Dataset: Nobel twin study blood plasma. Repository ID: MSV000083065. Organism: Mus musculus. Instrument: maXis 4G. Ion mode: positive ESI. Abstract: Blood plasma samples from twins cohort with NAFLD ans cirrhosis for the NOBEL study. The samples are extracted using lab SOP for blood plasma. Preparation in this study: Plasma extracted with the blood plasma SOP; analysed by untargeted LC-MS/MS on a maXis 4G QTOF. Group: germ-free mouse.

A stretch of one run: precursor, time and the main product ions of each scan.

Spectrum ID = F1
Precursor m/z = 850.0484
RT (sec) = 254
Peak m/z,INTENSITY
168.9875,110
175.9901,255
227.9264,279
267.9915,120
334.3735,120
341.8728,110
360.9308,126
433.8086,110
453.9633,120
473.6880,148
537.3016,129
540.0077,115
652.9630,123
808.0125,999
$$$$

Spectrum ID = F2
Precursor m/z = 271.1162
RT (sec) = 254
Peak m/z,INTENSITY
99.0460,165
150.9363,305
156.9673,140
195.0237,175
197.0865,213
197.9969,169
201.1435,130
210.9731,121
219.0570,159
227.1389,188
239.0238,124
247.9943,150
269.2479,153
271.1169,999
$$$$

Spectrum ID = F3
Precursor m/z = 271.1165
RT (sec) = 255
Peak m/z,INTENSITY
105.0332,146
149.0073,197
154.1329,162
183.9378,158
195.0172,233
197.0799,375
197.9969,237
210.9678,142
225.0445,213
244.0245,150
246.8721,272
247.9992,194
255.1580,178
271.1180,999
$$$$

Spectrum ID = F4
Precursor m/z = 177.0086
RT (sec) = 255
Peak m/z,INTENSITY
106.9918,111
112.9936,124
114.0176,124
121.0366,114
125.0233,131
131.0018,999
133.1096,131
149.0123,714
152.9744,124
153.0219,141
161.0970,201
167.0193,201
168.9802,114
177.0105,449
$$$$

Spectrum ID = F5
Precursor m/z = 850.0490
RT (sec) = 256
Peak m/z,INTENSITY
116.9887,143
175.9897,286
227.9295,221
245.9324,125
296.9251,134
299.9200,218
319.9328,205
501.8504,159
543.9543,252
622.0435,134
693.9903,146
808.0092,999
808.9990,268
844.3506,146
$$$$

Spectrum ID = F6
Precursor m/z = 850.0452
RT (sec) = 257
Peak m/z,INTENSITY
175.9946,114
222.9791,98
236.9580,100
379.9029,80
427.9395,100
534.7912,114
675.9691,98
701.4313,106
718.6047,80
741.7415,108
765.6797,98
808.0051,999
808.9951,140
850.0411,284
$$$$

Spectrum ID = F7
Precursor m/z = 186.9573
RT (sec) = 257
Peak m/z,INTENSITY
111.0835,489
112.9933,175
114.9690,166
117.9359,297
125.0996,288
142.9531,249
145.1054,362
145.9286,201
163.1168,999
163.9402,175
164.9848,161
169.0823,192
181.1281,489
181.9513,257
$$$$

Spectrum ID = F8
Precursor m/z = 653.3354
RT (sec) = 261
Peak m/z,INTENSITY
189.9781,17
228.0589,16
268.9000,19
268.9265,18
384.8557,15
393.9487,16
434.0069,15
456.2646,16
466.9350,15
488.3959,17
567.4641,20
584.3408,16
633.3766,23
653.3344,999
$$$$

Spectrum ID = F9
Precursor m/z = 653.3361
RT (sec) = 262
Peak m/z,INTENSITY
225.0996,12
238.9954,12
250.9373,13
374.8671,17
432.8898,17
485.9089,14
488.8802,15
523.4003,14
526.5041,22
531.0294,12
632.3706,15
633.3608,13
651.3896,14
653.3363,999
$$$$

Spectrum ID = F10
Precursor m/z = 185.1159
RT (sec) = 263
Peak m/z,INTENSITY
107.0874,107
136.9523,245
142.9621,119
143.9210,209
145.1060,209
148.9757,155
149.0941,113
160.9756,203
161.9708,124
163.0020,126
163.1147,413
167.1096,222
181.1255,172
185.1171,999
$$$$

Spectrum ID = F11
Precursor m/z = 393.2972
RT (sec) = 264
Peak m/z,INTENSITY
115.0746,55
145.0372,60
196.0635,87
212.9364,64
221.0422,55
223.9726,61
262.9575,55
271.0198,60
276.9189,63
317.9881,75
319.9955,69
328.0471,97
348.9976,73
393.2968,999
$$$$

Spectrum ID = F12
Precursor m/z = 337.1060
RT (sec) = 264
Peak m/z,INTENSITY
97.0673,132
115.0352,157
123.0781,150
131.0054,278
157.0259,157
171.0014,139
221.1113,135
225.0154,168
247.0469,194
263.0390,256
265.0883,135
319.0505,168
325.8998,161
337.1038,999
$$$$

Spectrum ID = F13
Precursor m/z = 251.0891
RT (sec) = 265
Peak m/z,INTENSITY
84.9595,138
121.0347,159
131.0018,263
133.9668,211
134.0248,187
134.9203,124
136.9947,124
149.0134,204
159.0332,169
163.9736,149
191.0655,190
192.9798,138
212.0708,190
251.0909,999
$$$$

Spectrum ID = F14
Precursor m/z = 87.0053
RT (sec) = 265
Peak m/z,INTENSITY
75.0111,565
84.0165,894
87.0076,999
$$$$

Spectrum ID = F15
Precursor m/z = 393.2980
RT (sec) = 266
Peak m/z,INTENSITY
164.9850,92
181.9498,68
225.0776,68
266.9130,65
285.9928,68
294.8872,129
305.9345,65
317.9591,83
347.1930,73
353.0828,94
358.0116,78
376.7113,82
389.9462,92
393.2960,999
$$$$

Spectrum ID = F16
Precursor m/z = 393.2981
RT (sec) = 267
Peak m/z,INTENSITY
85.1034,90
98.9747,88
125.1662,72
160.9093,85
186.9829,72
227.0662,101
256.9756,77
257.9604,90
271.2339,94
317.1599,72
332.0130,115
358.9414,76
370.0137,74
393.2980,999
$$$$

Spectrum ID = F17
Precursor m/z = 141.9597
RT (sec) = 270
Peak m/z,INTENSITY
89.9429,251
90.9471,245
93.0190,232
97.9694,779
107.0227,145
109.0106,145
110.0395,173
112.0282,317
113.9656,999
117.9480,132
121.0326,135
125.0995,157
131.9731,320
141.9557,324
$$$$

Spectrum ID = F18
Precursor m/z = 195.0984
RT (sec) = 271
Peak m/z,INTENSITY
107.0702,85
108.9603,119
109.9596,736
127.9713,80
131.9506,107
135.0438,411
152.9352,98
152.9528,144
153.9505,378
167.0247,82
170.9653,155
171.9612,285
191.1107,82
195.0953,999
$$$$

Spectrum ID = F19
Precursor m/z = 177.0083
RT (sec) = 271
Peak m/z,INTENSITY
92.9926,173
101.0621,182
101.0984,182
116.9641,177
131.0022,892
132.0066,224
141.0492,196
149.0135,999
150.0198,210
150.0947,205
156.0030,182
158.0050,196
167.0255,294
177.0094,915
$$$$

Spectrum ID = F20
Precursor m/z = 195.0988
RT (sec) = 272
Peak m/z,INTENSITY
108.9624,370
109.9597,794
119.0225,138
125.9677,248
134.9156,108
135.0440,198
136.0503,115
137.0967,200
138.0657,260
153.9489,999
170.9715,200
171.9618,861
181.1337,100
195.0958,769
$$$$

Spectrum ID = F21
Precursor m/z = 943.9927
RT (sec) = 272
Peak m/z,INTENSITY
325.1014,143
370.9338,168
410.0152,151
442.0947,164
472.7877,168
474.3060,143
541.0078,135
563.1171,147
573.3683,168
639.9321,168
703.6837,164
738.8320,192
812.7867,135
943.9987,999
$$$$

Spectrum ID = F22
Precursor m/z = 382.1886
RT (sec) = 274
Peak m/z,INTENSITY
89.0630,74
99.0838,45
149.0141,82
166.1021,43
177.1093,73
191.0307,50
235.0685,45
252.1411,45
274.1418,52
293.0692,46
300.8022,42
364.9399,46
379.6884,53
382.1878,999
$$$$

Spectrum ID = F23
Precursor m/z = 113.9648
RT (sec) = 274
Peak m/z,INTENSITY
81.9969,389
82.9946,97
90.9496,141
91.0034,708
92.0002,352
100.0070,458
100.0312,48
100.9432,146
101.0054,332
104.0321,69
106.0209,48
108.9583,87
111.9677,62
113.9650,999
$$$$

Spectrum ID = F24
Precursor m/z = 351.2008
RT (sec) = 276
Peak m/z,INTENSITY
89.0630,999
133.0843,440
166.0926,593
177.1172,180
205.0394,180
210.1133,281
221.1385,163
223.0457,232
248.0993,246
260.9850,160
279.0817,160
293.1345,170
305.1290,156
351.2014,187
$$$$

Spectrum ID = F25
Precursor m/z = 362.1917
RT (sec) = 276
Peak m/z,INTENSITY
89.0622,117
149.0222,93
166.0893,83
170.9551,73
215.9550,132
246.9120,79
247.1367,76
273.1011,83
305.2453,84
319.1542,86
325.0376,74
346.9059,86
360.1900,122
362.1916,999
$$$$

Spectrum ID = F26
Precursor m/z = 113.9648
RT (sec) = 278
Peak m/z,INTENSITY
80.9318,98
81.9972,103
82.9936,54
84.0151,127
90.9486,307
91.0023,503
91.9992,124
100.0068,272
100.9452,102
101.0058,237
103.0115,67
104.0090,67
107.0178,60
113.9641,999
$$$$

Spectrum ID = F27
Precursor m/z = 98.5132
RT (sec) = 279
Peak m/z,INTENSITY
78.0009,282
82.9978,58
84.9477,46
87.0051,999
88.0055,57
95.0144,46
96.0097,947
97.0067,134
$$$$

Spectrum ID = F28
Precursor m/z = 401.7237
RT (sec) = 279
Peak m/z,INTENSITY
87.0446,549
89.0620,999
107.0712,707
115.9602,624
133.0864,799
186.0896,641
220.1296,724
233.0710,566
274.1477,958
290.1105,541
305.1617,591
349.1858,558
382.2185,782
393.2121,799
$$$$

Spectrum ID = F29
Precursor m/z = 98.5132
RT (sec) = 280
Peak m/z,INTENSITY
78.0004,522
81.0722,41
86.0078,83
87.0050,925
88.9536,50
92.0033,128
96.0106,999
97.0075,95
$$$$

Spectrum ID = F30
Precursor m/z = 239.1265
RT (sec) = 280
Peak m/z,INTENSITY
83.0119,140
83.0846,136
114.0164,152
119.0845,136
141.0380,165
146.0571,144
164.9862,225
165.0865,441
174.0262,152
174.9730,148
177.9956,148
193.0216,197
230.9266,156
239.1266,999
$$$$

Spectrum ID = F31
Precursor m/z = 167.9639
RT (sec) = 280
Peak m/z,INTENSITY
81.0373,168
81.0718,232
84.9613,999
102.9704,202
105.9617,241
114.0176,263
117.9383,159
124.9927,134
125.9870,519
131.0010,144
144.0002,269
145.0505,140
149.0126,189
167.9646,147
$$$$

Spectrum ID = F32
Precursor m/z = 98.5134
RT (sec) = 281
Peak m/z,INTENSITY
77.9997,106
86.0072,46
87.0053,999
88.0051,64
96.0110,669
$$$$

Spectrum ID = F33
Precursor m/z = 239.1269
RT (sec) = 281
Peak m/z,INTENSITY
81.0688,189
95.0875,326
121.1046,149
123.0405,230
125.0275,205
155.9752,250
165.0890,874
177.0121,177
192.9466,161
203.8969,161
204.0025,173
221.1507,278
229.1031,185
239.1284,999
$$$$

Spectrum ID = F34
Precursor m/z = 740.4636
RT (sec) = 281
Peak m/z,INTENSITY
89.0588,128
133.0846,257
195.9909,81
295.8429,73
368.8874,85
487.2986,81
582.8741,95
603.3293,73
657.4868,93
663.8430,75
723.4304,332
724.4562,276
725.4412,77
740.4625,999
$$$$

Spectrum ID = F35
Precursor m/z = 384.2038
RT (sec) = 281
Peak m/z,INTENSITY
89.0649,137
131.0014,117
163.9856,108
175.0959,84
227.0568,93
237.0163,86
247.0497,108
254.1413,93
277.1574,128
293.8717,91
316.8898,106
378.2292,86
381.6877,119
384.2048,999
$$$$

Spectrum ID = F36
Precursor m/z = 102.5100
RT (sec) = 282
Peak m/z,INTENSITY
79.0198,600
81.0141,41
85.0278,91
88.0245,999
91.0012,224
91.0683,43
91.9999,142
97.0305,765
$$$$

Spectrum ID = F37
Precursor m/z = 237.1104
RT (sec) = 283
Peak m/z,INTENSITY
115.9246,244
123.0412,999
123.1170,194
131.0034,253
136.8814,283
177.0064,239
187.0277,234
188.9691,234
190.9659,194
195.0177,283
196.9095,398
202.1118,303
207.0139,358
237.1097,825
$$$$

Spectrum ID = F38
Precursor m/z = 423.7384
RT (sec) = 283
Peak m/z,INTENSITY
89.0608,999
111.0446,478
133.0852,683
151.1026,367
194.0667,455
252.1325,889
274.1379,566
307.1783,375
377.0104,933
393.2037,441
404.2349,426
414.2515,404
415.2264,845
415.7174,823
$$$$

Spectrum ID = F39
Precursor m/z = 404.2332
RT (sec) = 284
Peak m/z,INTENSITY
87.0433,186
89.0605,999
99.0502,210
127.0077,169
133.0865,700
144.0786,403
166.0897,393
177.1132,403
188.1015,634
210.1232,231
219.1223,196
221.1344,172
232.1320,193
266.9222,162
$$$$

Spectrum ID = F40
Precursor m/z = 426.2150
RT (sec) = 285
Peak m/z,INTENSITY
87.0476,192
133.0885,356
188.1074,171
190.0462,135
214.9301,139
232.1345,156
278.0748,185
313.9573,171
327.0146,156
359.1693,156
364.8756,288
419.8619,181
423.7094,192
426.2162,999
$$$$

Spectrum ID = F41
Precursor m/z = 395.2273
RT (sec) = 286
Peak m/z,INTENSITY
89.0606,472
90.0651,76
98.9754,72
133.0883,439
134.0942,119
144.0711,160
166.0942,106
177.1093,248
179.1034,85
188.1037,121
261.1520,85
334.9168,77
362.4169,74
393.2981,999
$$$$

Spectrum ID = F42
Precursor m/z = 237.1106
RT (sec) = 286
Peak m/z,INTENSITY
83.0886,81
123.0434,285
143.0732,81
154.9677,66
155.9765,120
166.0074,70
177.0061,105
177.9956,84
193.1200,86
195.0190,128
208.0065,70
232.9288,113
233.1048,78
237.1121,999
$$$$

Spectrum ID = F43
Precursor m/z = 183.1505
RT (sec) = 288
Peak m/z,INTENSITY
81.0355,82
90.9047,116
97.9702,653
113.9649,490
132.0283,79
138.9261,97
141.9586,999
156.1391,477
156.9817,97
159.9709,675
160.0746,103
160.9522,135
164.9402,118
164.9877,100
$$$$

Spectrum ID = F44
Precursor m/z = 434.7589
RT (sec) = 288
Peak m/z,INTENSITY
87.0462,493
89.0616,583
99.0432,184
111.0438,235
133.0876,999
208.1063,268
219.1255,213
230.1154,271
259.0268,203
261.0221,184
263.1533,248
285.1652,432
317.2034,174
415.2480,229
$$$$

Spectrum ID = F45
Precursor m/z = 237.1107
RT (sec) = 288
Peak m/z,INTENSITY
102.0206,57
123.0425,304
125.0217,62
137.0643,68
151.0080,55
154.9353,83
164.9813,54
168.0291,59
177.0065,73
177.9974,97
191.9615,55
197.9832,91
219.1050,62
237.1103,999
$$$$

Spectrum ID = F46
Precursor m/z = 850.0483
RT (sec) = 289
Peak m/z,INTENSITY
147.9594,108
154.9973,91
209.0113,98
247.8954,103
248.9147,216
336.1212,98
360.3963,98
401.1464,160
475.0374,152
510.4477,101
671.7317,93
723.2766,115
808.0037,999
809.0289,169
$$$$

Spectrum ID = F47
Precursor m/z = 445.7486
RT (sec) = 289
Peak m/z,INTENSITY
89.0603,382
131.0020,890
133.0863,453
149.0167,531
193.0803,312
224.9358,382
261.0753,359
304.9942,375
326.1492,336
330.2120,460
348.9603,312
427.2392,328
437.2394,999
444.1424,328
$$$$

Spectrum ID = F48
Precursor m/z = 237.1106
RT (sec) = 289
Peak m/z,INTENSITY
85.0305,57
123.0427,329
131.0032,116
137.0594,59
149.0607,77
151.8970,74
165.0564,89
177.0128,86
182.0364,62
203.9965,57
213.0114,68
215.1244,80
233.0301,65
237.1111,999
$$$$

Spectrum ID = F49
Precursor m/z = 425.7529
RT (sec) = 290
Peak m/z,INTENSITY
87.0463,179
89.0602,682
133.0864,999
134.0914,141
144.0789,373
149.0103,197
177.1116,272
183.0082,152
199.1230,197
207.0566,213
210.1183,173
232.1332,139
312.9631,173
424.1571,152
$$$$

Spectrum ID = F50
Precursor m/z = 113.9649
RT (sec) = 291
Peak m/z,INTENSITY
81.9959,110
85.9139,32
90.9498,150
91.0026,369
92.0002,225
95.0046,43
97.9682,36
100.0093,180
100.9440,75
101.0052,221
103.0129,66
110.0125,40
112.0639,32
113.9646,999
$$$$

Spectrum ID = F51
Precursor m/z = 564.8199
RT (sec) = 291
Peak m/z,INTENSITY
89.0615,999
133.0875,439
173.0815,323
189.0422,195
251.9749,163
283.1764,179
317.3926,176
325.1822,163
469.4075,186
471.3062,176
481.2522,167
525.2880,173
556.3118,435
556.8080,928
$$$$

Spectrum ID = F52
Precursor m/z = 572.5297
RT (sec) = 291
Peak m/z,INTENSITY
117.0920,205
225.9791,205
289.9059,223
292.9739,214
327.0656,205
343.9782,223
395.4831,223
412.8993,223
423.8846,223
476.3979,223
526.5021,999
526.5420,293
526.9974,265
528.4953,246
$$$$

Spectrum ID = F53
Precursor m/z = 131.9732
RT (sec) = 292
Peak m/z,INTENSITY
75.0114,89
82.9292,326
86.1009,83
88.0139,78
89.9345,80
90.9045,224
90.9778,167
103.9544,193
108.9868,80
112.0268,163
112.9882,91
121.0362,91
121.9675,999
122.0183,195
$$$$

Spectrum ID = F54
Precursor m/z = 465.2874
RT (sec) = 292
Peak m/z,INTENSITY
89.0613,987
133.0849,770
163.9774,578
177.0217,578
205.0075,590
236.8588,578
243.1181,602
264.2375,614
274.9537,602
283.1714,650
296.1494,626
344.8560,590
420.4124,650
459.2404,999
$$$$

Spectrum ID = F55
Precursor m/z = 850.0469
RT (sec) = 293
Peak m/z,INTENSITY
166.9270,112
245.9351,141
305.8731,91
319.9349,108
342.8997,89
359.9381,100
467.8883,120
563.9625,135
595.1721,102
636.4243,95
682.2731,106
807.9988,999
809.0034,218
850.0485,193
$$$$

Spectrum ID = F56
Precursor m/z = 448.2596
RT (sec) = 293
Peak m/z,INTENSITY
89.0607,900
117.0934,320
123.1207,442
133.0859,999
145.9635,336
166.0916,328
177.1116,732
196.0856,328
215.0621,320
236.9859,320
260.9660,343
327.0271,366
401.0568,336
446.2468,343
$$$$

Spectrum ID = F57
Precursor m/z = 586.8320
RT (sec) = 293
Peak m/z,INTENSITY
89.0601,999
111.0440,275
133.0862,911
233.0697,226
239.1474,305
277.0981,255
349.1847,239
371.1939,252
393.2092,436
525.2842,347
567.8320,390
578.3173,763
578.8212,580
579.3256,364
$$$$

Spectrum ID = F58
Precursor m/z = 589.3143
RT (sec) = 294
Peak m/z,INTENSITY
89.0619,197
133.0870,444
163.0275,99
189.0447,139
261.1237,97
349.1900,97
393.2175,96
564.2844,100
578.8229,305
586.3027,681
586.8077,298
587.3034,177
587.3390,103
589.3128,999
$$$$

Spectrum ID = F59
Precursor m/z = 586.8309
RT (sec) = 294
Peak m/z,INTENSITY
89.0598,759
133.0871,999
134.0895,220
189.0440,223
205.0933,240
305.1577,312
349.1831,246
371.2325,210
375.1938,237
415.2218,263
481.2515,256
564.2887,276
578.3304,598
578.8174,648
$$$$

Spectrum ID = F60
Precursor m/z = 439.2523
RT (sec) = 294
Peak m/z,INTENSITY
80.0559,161
89.0620,999
131.0029,408
133.0866,328
144.0766,157
152.0294,161
163.0268,167
166.0913,363
210.1158,235
221.1324,280
243.1528,215
303.1051,196
343.0057,173
394.9046,164
$$$$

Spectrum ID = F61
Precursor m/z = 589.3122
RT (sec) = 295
Peak m/z,INTENSITY
89.0611,258
131.0726,67
133.0862,130
177.1078,81
331.1757,76
393.2134,82
481.2609,62
487.7491,64
578.3188,128
578.8265,218
586.3046,477
586.8034,206
587.3079,194
589.3124,999
$$$$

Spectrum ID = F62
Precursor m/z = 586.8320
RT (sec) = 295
Peak m/z,INTENSITY
87.0461,420
89.0597,999
133.0865,492
175.0980,538
189.0471,517
305.1627,472
349.1888,600
393.2094,615
437.2331,533
481.2533,497
567.8266,379
578.3174,866
578.8254,497
579.3226,379
$$$$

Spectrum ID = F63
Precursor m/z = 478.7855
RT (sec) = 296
Peak m/z,INTENSITY
89.0612,699
122.0810,155
131.0030,185
133.0869,999
177.1138,181
189.0531,185
194.9448,163
197.1182,159
230.0789,207
230.1150,181
277.8667,218
326.9899,155
393.8855,170
423.8983,189
$$$$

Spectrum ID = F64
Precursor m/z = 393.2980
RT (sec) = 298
Peak m/z,INTENSITY
149.0135,68
169.0501,53
184.9926,53
186.8822,53
251.9467,81
274.9245,65
280.1378,57
312.9499,60
316.8930,71
318.9358,55
320.9281,54
358.8613,59
359.0134,59
393.2980,999
$$$$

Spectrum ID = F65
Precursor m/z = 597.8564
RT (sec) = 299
Peak m/z,INTENSITY
89.0595,278
133.0870,999
175.0967,451
177.1148,240
217.1092,329
221.1378,388
284.1740,316
305.1620,257
316.1763,240
327.2022,308
349.1847,354
437.2230,236
525.2842,270
525.3092,253
$$$$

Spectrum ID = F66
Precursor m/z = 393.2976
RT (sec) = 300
Peak m/z,INTENSITY
136.0892,60
158.9203,60
191.0001,60
240.1351,67
259.0750,56
259.1804,68
270.9785,64
294.0755,57
322.0394,57
328.0872,64
333.0645,378
347.1901,131
385.0448,71
393.2963,999
$$$$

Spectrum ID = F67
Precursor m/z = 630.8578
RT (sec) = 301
Peak m/z,INTENSITY
87.0460,150
89.0612,999
133.0865,720
177.1136,282
221.1407,134
239.1494,115
261.1328,123
287.1458,146
393.2128,104
415.2162,101
611.3491,142
622.3489,647
622.8448,370
623.3500,191
$$$$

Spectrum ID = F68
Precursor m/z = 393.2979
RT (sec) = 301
Peak m/z,INTENSITY
156.1037,68
159.0143,68
180.9862,79
197.0892,78
202.0357,81
280.8793,73
301.9576,73
307.0379,78
329.1734,68
331.7286,76
333.0596,167
337.1059,68
347.1863,74
393.2978,999
$$$$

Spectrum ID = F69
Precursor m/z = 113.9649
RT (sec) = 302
Peak m/z,INTENSITY
81.9975,155
82.9942,103
83.0602,67
86.9951,69
90.9484,499
91.0023,951
92.0006,157
93.0225,79
99.0106,97
100.0076,279
100.9453,103
101.0111,76
111.0041,70
113.9653,999
$$$$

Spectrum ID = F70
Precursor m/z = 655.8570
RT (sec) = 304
Peak m/z,INTENSITY
89.0614,208
133.0881,228
177.1154,122
261.1308,78
481.2611,140
525.2914,81
644.3596,239
644.8624,169
645.3721,90
652.3407,367
652.8455,366
653.3477,170
653.8450,93
655.8522,999
$$$$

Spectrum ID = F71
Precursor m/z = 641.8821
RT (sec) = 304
Peak m/z,INTENSITY
89.0600,999
95.0518,155
133.0856,663
166.0842,173
252.1272,245
261.1313,188
306.1630,145
331.1730,233
375.1988,158
415.2323,160
437.2407,153
481.2630,160
633.3619,153
633.8726,170
$$$$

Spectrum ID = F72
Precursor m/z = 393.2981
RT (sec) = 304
Peak m/z,INTENSITY
119.8766,97
128.9362,83
129.0690,91
148.9968,85
192.9274,85
210.0493,97
211.0655,81
218.9192,103
238.9190,99
276.9590,109
327.1620,101
349.0164,135
360.0495,91
393.2956,999
$$$$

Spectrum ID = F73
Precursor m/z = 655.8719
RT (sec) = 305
Peak m/z,INTENSITY
89.0604,999
111.0461,91
133.0865,683
177.1143,203
239.1493,117
283.1769,128
287.1456,135
371.2213,168
375.2005,101
644.3543,193
644.8658,119
652.3400,384
652.8492,183
653.3377,93
$$$$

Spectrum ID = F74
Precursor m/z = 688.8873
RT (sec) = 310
Peak m/z,INTENSITY
89.0621,999
133.0863,992
157.0847,244
177.1126,590
287.1453,336
349.1844,429
393.2133,300
437.2398,432
481.2599,531
503.3065,250
525.2879,247
567.7641,260
677.8950,310
685.9131,300
$$$$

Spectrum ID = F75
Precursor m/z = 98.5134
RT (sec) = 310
Peak m/z,INTENSITY
77.9994,292
87.0058,999
90.9495,40
96.0103,635
97.0111,118
$$$$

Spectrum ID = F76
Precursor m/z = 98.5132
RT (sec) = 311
Peak m/z,INTENSITY
77.0023,106
78.0002,221
78.9983,128
82.9963,80
86.0094,93
87.0059,999
90.9514,77
95.0130,74
96.0103,701
97.0129,115
$$$$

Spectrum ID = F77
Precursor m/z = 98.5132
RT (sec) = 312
Peak m/z,INTENSITY
77.9976,235
78.9998,102
80.9333,138
80.9743,116
87.0048,739
90.9501,141
96.0100,999
$$$$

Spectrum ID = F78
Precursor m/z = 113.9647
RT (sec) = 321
Peak m/z,INTENSITY
81.9970,169
87.9938,85
88.9382,77
89.9420,87
90.9494,479
91.0019,493
92.0004,248
95.0497,73
100.0093,206
100.9432,119
101.0002,79
104.0129,148
112.0305,75
113.9639,999
$$$$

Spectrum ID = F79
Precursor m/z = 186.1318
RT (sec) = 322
Peak m/z,INTENSITY
100.0650,69
100.0795,74
113.9653,74
118.0295,72
143.9162,125
145.1072,279
153.0935,91
162.9937,134
163.1166,999
163.9439,86
164.9863,193
181.1262,546
182.1299,86
186.1329,293
$$$$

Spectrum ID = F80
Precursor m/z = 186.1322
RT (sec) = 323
Peak m/z,INTENSITY
75.0274,86
89.0412,73
95.0859,67
109.0676,45
121.1049,47
127.0919,138
145.1069,136
146.9625,46
163.1170,999
163.9437,80
164.1213,108
178.9854,51
181.1263,398
186.1304,180
$$$$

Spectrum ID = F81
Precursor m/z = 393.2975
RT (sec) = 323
Peak m/z,INTENSITY
114.0869,95
131.0031,170
149.0108,210
189.0454,86
202.9957,107
253.8824,100
277.7885,107
292.0206,86
299.0014,91
303.0375,88
312.9359,86
318.0482,107
320.0211,91
393.2969,999
$$$$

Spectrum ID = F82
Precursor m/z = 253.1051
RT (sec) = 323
Peak m/z,INTENSITY
94.0381,102
111.0804,102
123.0434,999
124.0424,226
137.0592,819
164.0822,118
167.0282,94
178.0787,107
179.0728,141
196.0694,111
209.9796,100
213.0175,131
229.0839,109
253.1042,664
$$$$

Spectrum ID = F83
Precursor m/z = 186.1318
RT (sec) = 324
Peak m/z,INTENSITY
75.0260,220
84.9597,101
89.0425,117
105.9326,122
109.0626,233
127.0931,443
142.9634,110
143.9183,115
145.1067,345
163.1152,999
164.9876,110
181.1275,161
181.9530,112
186.1328,242
$$$$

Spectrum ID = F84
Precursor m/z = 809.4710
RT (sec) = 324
Peak m/z,INTENSITY
89.0596,999
133.0887,635
177.1134,224
210.9749,149
221.1386,146
283.1754,253
372.2446,152
392.3991,195
458.2426,144
471.4047,161
639.3675,192
730.8165,149
754.3649,152
807.4404,146
$$$$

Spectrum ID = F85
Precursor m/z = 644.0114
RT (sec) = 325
Peak m/z,INTENSITY
249.0407,206
329.9698,201
431.1751,210
483.9906,219
490.8039,180
499.9765,193
507.8752,189
508.2519,189
536.2463,193
554.2260,189
555.2529,240
577.0109,193
593.7592,236
644.0122,999
$$$$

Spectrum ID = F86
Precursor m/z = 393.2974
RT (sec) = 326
Peak m/z,INTENSITY
131.0062,196
149.0230,79
154.9806,79
163.1208,86
195.0426,93
231.0121,107
259.0276,110
260.0404,96
311.1760,114
322.9302,82
347.1894,120
348.0042,96
373.9196,98
393.2975,999
$$$$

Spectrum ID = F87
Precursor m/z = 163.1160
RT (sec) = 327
Peak m/z,INTENSITY
85.9633,232
101.0961,213
114.0147,242
117.0024,228
126.0279,232
134.9809,203
137.0570,999
140.0620,242
144.9954,183
145.0671,188
148.9640,203
149.0678,193
152.9529,183
161.0674,223
$$$$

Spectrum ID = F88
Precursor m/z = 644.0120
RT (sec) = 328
Peak m/z,INTENSITY
133.0861,446
243.1525,194
436.9050,186
451.2145,210
536.2475,244
552.2247,343
553.2350,343
554.2458,425
559.5957,198
572.2507,231
602.9644,289
619.6418,202
629.3061,198
644.0199,999
$$$$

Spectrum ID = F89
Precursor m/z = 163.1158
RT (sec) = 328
Peak m/z,INTENSITY
98.0135,606
109.0226,483
116.0331,505
119.0226,584
122.0538,404
128.0519,404
137.0549,999
137.9621,471
140.0621,449
145.1082,471
145.8248,415
149.0783,415
150.0679,674
152.9897,797
$$$$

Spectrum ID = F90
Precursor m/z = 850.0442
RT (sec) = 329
Peak m/z,INTENSITY
89.0631,146
185.0510,102
255.9669,111
446.9271,111
456.9602,104
483.8417,113
537.9810,107
622.0248,104
640.3164,115
681.4877,141
695.9769,209
807.9971,999
809.0131,137
850.0414,174
$$$$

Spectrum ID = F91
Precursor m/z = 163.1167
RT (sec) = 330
Peak m/z,INTENSITY
95.0100,345
101.0951,554
106.0288,331
114.0172,273
134.9896,302
137.0575,956
140.0085,280
140.0576,338
142.0693,288
145.0564,273
146.9985,280
149.0638,395
151.0662,999
163.1138,999
$$$$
